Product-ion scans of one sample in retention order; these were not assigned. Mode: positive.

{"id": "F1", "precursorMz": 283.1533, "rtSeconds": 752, "mz": [89.0628, 133.1651, 177.0991, 195.1691, 221.0558, 239.2986, 240.2605, 265.1221], "intensity": [51, 100, 97, 20, 8, 15, 2, 11]}

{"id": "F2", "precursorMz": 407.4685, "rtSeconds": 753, "mz": [360.3723, 361.4211, 362.3957], "intensity": [100, 25, 4]}

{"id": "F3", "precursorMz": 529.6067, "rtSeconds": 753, "mz": [317.2492, 443.4222, 483.0657, 493.1539, 509.4958, 510.4528, 511.4744, 512.3879, 513.3420, 527.4963], "intensity": [12, 14, 9, 7, 9, 100, 19, 8, 9, 17]}

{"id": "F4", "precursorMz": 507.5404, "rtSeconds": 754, "mz": [133.1558, 177.2272, 221.1232, 265.0880, 283.1894, 284.2662, 313.3647, 357.3625, 419.4336, 463.3723], "intensity": [42, 34, 9, 10, 100, 12, 49, 28, 13, 12]}

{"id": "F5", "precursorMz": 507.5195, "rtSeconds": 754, "mz": [177.1545, 221.1499, 265.1795, 283.2173, 284.3110, 313.3316, 314.2883, 357.3070, 419.3921, 463.4123], "intensity": [35, 9, 8, 100, 11, 50, 10, 28, 19, 12]}

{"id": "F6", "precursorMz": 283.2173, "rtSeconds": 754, "mz": [89.0819, 131.0180, 133.1767, 177.1560, 195.2184, 221.0969, 239.1771, 240.1806, 265.1808, 266.3033], "intensity": [63, 3, 92, 100, 15, 10, 11, 2, 12, 2]}

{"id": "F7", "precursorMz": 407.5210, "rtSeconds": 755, "mz": [360.3964, 361.3962, 362.4384], "intensity": [100, 24, 3]}

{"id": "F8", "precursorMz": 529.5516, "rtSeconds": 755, "mz": [233.2535, 317.2535, 443.4494, 444.4662, 482.8969, 509.2800, 510.4571, 511.3489, 512.4026, 527.4493], "intensity": [5, 11, 22, 7, 7, 13, 100, 36, 8, 20]}

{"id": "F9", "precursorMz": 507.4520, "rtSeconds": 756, "mz": [133.0910, 221.2153, 265.2005, 283.2377, 284.2699, 313.2130, 314.2963, 357.2589, 419.4922, 463.4744], "intensity": [38, 9, 10, 100, 12, 54, 8, 30, 15, 13]}

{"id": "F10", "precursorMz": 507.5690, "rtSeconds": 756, "mz": [133.1033, 177.1225, 265.2122, 283.2823, 284.3425, 313.2227, 314.3014, 357.2124, 419.3558, 463.4770], "intensity": [40, 38, 10, 100, 10, 48, 10, 30, 14, 12]}

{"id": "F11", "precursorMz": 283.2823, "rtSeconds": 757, "mz": [133.1256, 134.1641, 177.1866, 195.2260, 221.0852, 239.1854, 265.3010, 266.3246], "intensity": [94, 3, 100, 15, 8, 15, 14, 4]}

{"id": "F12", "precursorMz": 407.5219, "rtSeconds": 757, "mz": [360.4199], "intensity": [100]}

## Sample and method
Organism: Halococcoides cellulosivorans
MS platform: LTQ XL
Setting: hypersaline lake isolate
Material: archaeal biomass lipid extract
Data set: Lipidome of archaea From Hypersaline Lakes2
Keywords: amylolytic natronoarchaea, sulfur-respiring haloarchaea, hypersaline lakes, lipids, archaea
